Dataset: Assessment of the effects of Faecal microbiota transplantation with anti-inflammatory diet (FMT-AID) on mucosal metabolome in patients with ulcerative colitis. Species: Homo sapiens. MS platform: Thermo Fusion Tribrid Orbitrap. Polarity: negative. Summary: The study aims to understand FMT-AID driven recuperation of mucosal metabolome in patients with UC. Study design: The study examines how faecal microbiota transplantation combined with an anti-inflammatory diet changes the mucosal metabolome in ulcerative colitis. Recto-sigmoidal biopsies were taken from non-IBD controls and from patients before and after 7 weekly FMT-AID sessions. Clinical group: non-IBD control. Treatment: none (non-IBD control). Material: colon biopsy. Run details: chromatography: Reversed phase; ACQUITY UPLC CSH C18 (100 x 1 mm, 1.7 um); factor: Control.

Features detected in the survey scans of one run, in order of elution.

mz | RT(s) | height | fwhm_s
198.936 | 173 | 5.8e4 | 117
465.019 | 173 | 1.5e4 | 28
320.092 | 173 | 1.1e4 | 23
219.931 | 173 | 1.1e4 | 117
98.964 | 173 | 1.1e4 | 217
557.136 | 173 | 1.0e4 | 18
142.953 | 173 | 9.9e3 | 30
102.933 | 173 | 9.2e3 | 30
97.959 | 173 | 7.9e3 | 30
316.888 | 173 | 7.7e3 | 48
135.902 | 173 | 7.5e3 | 76
533.007 | 173 | 7.2e3 | 25
112.988 | 173 | 6.9e3 | 20
281.950 | 173 | 6.7e3 | 25
291.865 | 175 | 1.9e4 | 87
232.998 | 175 | 1.8e4 | 14
275.919 | 175 | 1.7e4 | 113
267.065 | 175 | 1.4e4 | 37
471.036 | 175 | 1.0e4 | 30
262.912 | 175 | 8.2e3 | 71
172.061 | 175 | 7.6e3 | 112
163.897 | 175 | 7.4e3 | 21
213.888 | 175 | 6.1e3 | 44
90.908 | 175 | 5.1e3 | 41
171.027 | 177 | 5.2e4 | 14
411.996 | 177 | 4.6e4 | 28
535.155 | 177 | 2.4e4 | 16
325.032 | 177 | 1.5e4 | 28
247.963 | 177 | 1.4e4 | 14
326.057 | 177 | 1.3e4 | 28
461.979 | 177 | 1.3e4 | 30
479.984 | 177 | 1.3e4 | 23
116.931 | 177 | 1.2e4 | 41
143.933 | 177 | 1.1e4 | 69
153.019 | 177 | 9.9e3 | 121
415.004 | 177 | 9.1e3 | 23
371.121 | 177 | 8.8e3 | 9
158.014 | 177 | 8.1e3 | 82
406.991 | 177 | 7.9e3 | 39
283.903 | 177 | 7.8e3 | 46
96.961 | 177 | 7.8e3 | 32
126.905 | 177 | 7.5e3 | 28
387.033 | 177 | 6.1e3 | 20
266.924 | 177 | 5.4e3 | 30
201.906 | 177 | 5.4e3 | 9
277.877 | 177 | 4.8e3 | 14
397.032 | 178 | 4.3e4 | 35
403.049 | 178 | 4.2e4 | 30
350.072 | 178 | 2.1e4 | 25
303.084 | 178 | 2.0e4 | 25
365.051 | 178 | 1.9e4 | 43
173.007 | 178 | 1.9e4 | 105
328.090 | 178 | 1.3e4 | 43
160.893 | 178 | 1.2e4 | 140
343.090 | 178 | 8.2e3 | 23
294.984 | 178 | 7.5e3 | 92
79.957 | 178 | 7.4e3 | 51
185.963 | 178 | 7.3e3 | 7
150.026 | 178 | 7.3e3 | 53
273.002 | 180 | 6.1e4 | 188
91.013 | 180 | 3.9e4 | 32
90.994 | 180 | 3.8e4 | 7
173.539 | 180 | 3.4e4 | 7
268.071 | 180 | 3.4e4 | 39
365.041 | 180 | 2.8e4 | 46
305.047 | 180 | 1.8e4 | 23
387.023 | 180 | 1.7e4 | 44
267.082 | 180 | 1.5e4 | 39
88.012 | 180 | 1.1e4 | 348
267.085 | 180 | 7.2e3 | 12
305.932 | 180 | 7.0e3 | 25
366.999 | 180 | 6.3e3 | 16
359.853 | 182 | 1.1e4 | 76
267.067 | 182 | 9.5e3 | 7
313.079 | 182 | 9.3e3 | 41
100.004 | 182 | 8.8e3 | 335
170.942 | 182 | 8.5e3 | 126
304.054 | 182 | 6.8e3 | 9
501.966 | 182 | 6.4e3 | 18
116.007 | 182 | 6.2e3 | 16
318.077 | 184 | 1.5e4 | 18
385.010 | 184 | 1.1e4 | 25
203.936 | 184 | 8.5e3 | 105
168.030 | 184 | 6.7e3 | 60
77.013 | 184 | 5.7e3 | 27
111.045 | 184 | 5.1e3 | 16
330.069 | 186 | 5.0e4 | 27
91.013 | 186 | 3.5e4 | 11
142.996 | 186 | 2.9e4 | 117
89.025 | 186 | 2.5e4 | 14
205.072 | 186 | 2.4e4 | 414
101.005 | 186 | 8.2e3 | 69
114.056 | 186 | 5.8e3 | 20
337.889 | 186 | 5.0e3 | 18
179.936 | 187 | 2.4e4 | 240
159.894 | 187 | 1.1e4 | 193
102.949 | 187 | 8.1e3 | 82
257.078 | 187 | 6.9e3 | 12
208.054 | 187 | 6.8e3 | 25
75.016 | 187 | 6.7e3 | 35
188.933 | 187 | 5.6e3 | 35
209.935 | 187 | 4.6e3 | 9
207.015 | 189 | 3.9e4 | 128
739.062 | 189 | 9.2e3 | 18
251.938 | 189 | 8.9e3 | 115
85.029 | 189 | 7.8e3 | 314
162.893 | 191 | 2.1e4 | 185
677.091 | 191 | 2.0e4 | 21
709.111 | 191 | 1.6e4 | 16
286.057 | 191 | 1.2e4 | 27
228.960 | 191 | 6.7e3 | 27
139.015 | 191 | 5.8e3 | 16
172.958 | 191 | 4.7e3 | 28
664.057 | 193 | 5.8e4 | 16
67.905 | 193 | 4.7e4 | 16
306.077 | 193 | 2.9e4 | 18
205.936 | 193 | 2.0e4 | 213
67.906 | 193 | 1.6e4 | 14
248.919 | 193 | 1.2e4 | 128
338.067 | 193 | 9.7e3 | 12
68.016 | 193 | 9.0e3 | 12
667.065 | 193 | 8.5e3 | 12
70.347 | 193 | 7.0e3 | 11
237.917 | 193 | 6.4e3 | 9
96.962 | 193 | 6.0e3 | 20
225.113 | 193 | 5.3e3 | 27
655.109 | 194 | 6.6e4 | 18
338.989 | 194 | 6.2e4 | 122
649.092 | 194 | 4.9e4 | 18
238.913 | 194 | 2.5e4 | 19
671.074 | 194 | 2.3e4 | 18
304.068 | 194 | 2.3e4 | 21
194.906 | 194 | 2.1e4 | 35
732.044 | 194 | 1.5e4 | 18
199.072 | 194 | 1.4e4 | 21
369.000 | 194 | 1.4e4 | 99
711.071 | 194 | 1.3e4 | 16
75.010 | 194 | 8.0e3 | 11
218.067 | 196 | 3.9e4 | 16
240.871 | 196 | 6.4e3 | 39
204.957 | 196 | 5.9e3 | 18
146.923 | 198 | 2.6e4 | 82
171.947 | 198 | 7.6e3 | 46
154.996 | 198 | 4.9e3 | 14
148.962 | 198 | 4.9e3 | 14
197.940 | 200 | 8.0e3 | 34
325.901 | 200 | 7.7e3 | 92
158.893 | 200 | 7.5e3 | 101
385.868 | 200 | 6.7e3 | 34
389.069 | 200 | 5.7e3 | 19
172.937 | 200 | 5.6e3 | 11
440.012 | 200 | 5.5e3 | 25
180.900 | 200 | 4.9e3 | 12
98.956 | 201 | 4.0e4 | 318
264.137 | 201 | 3.1e4 | 16
418.030 | 201 | 1.6e4 | 44
440.889 | 201 | 1.4e4 | 35
173.540 | 201 | 9.8e3 | 27
228.997 | 201 | 9.1e3 | 170
286.908 | 201 | 8.7e3 | 103
364.027 | 201 | 7.6e3 | 34
123.028 | 201 | 5.9e3 | 43
303.055 | 203 | 2.7e4 | 44
186.929 | 203 | 2.6e4 | 110
369.861 | 203 | 1.1e4 | 76
372.974 | 203 | 9.5e3 | 35
232.935 | 203 | 9.1e3 | 98
316.888 | 203 | 8.8e3 | 32
424.818 | 203 | 8.0e3 | 69
277.877 | 203 | 7.0e3 | 41
248.910 | 203 | 6.4e3 | 23
201.906 | 203 | 6.3e3 | 14
265.851 | 203 | 5.5e3 | 16
287.906 | 203 | 5.4e3 | 21
100.926 | 203 | 5.3e3 | 16
138.980 | 203 | 5.1e3 | 16
153.056 | 203 | 4.9e3 | 16
404.015 | 205 | 2.4e4 | 44
418.980 | 205 | 1.9e4 | 37
233.947 | 205 | 1.4e4 | 137
254.917 | 205 | 1.2e4 | 85
356.831 | 205 | 1.1e4 | 105
243.947 | 205 | 9.0e3 | 103
112.051 | 205 | 7.9e3 | 55
177.021 | 205 | 7.8e3 | 23
311.834 | 205 | 7.7e3 | 66
252.916 | 205 | 7.3e3 | 32
111.045 | 205 | 6.6e3 | 19
162.982 | 205 | 5.3e3 | 9
300.902 | 205 | 5.0e3 | 11
114.019 | 207 | 1.5e4 | 312
240.052 | 207 | 1.4e4 | 50
419.988 | 207 | 1.2e4 | 46
425.997 | 207 | 1.1e4 | 44
440.961 | 207 | 9.2e3 | 57
116.914 | 207 | 9.2e3 | 204
164.895 | 207 | 8.5e3 | 146
304.034 | 207 | 7.4e3 | 18
184.890 | 207 | 6.8e3 | 64
432.014 | 207 | 6.6e3 | 23
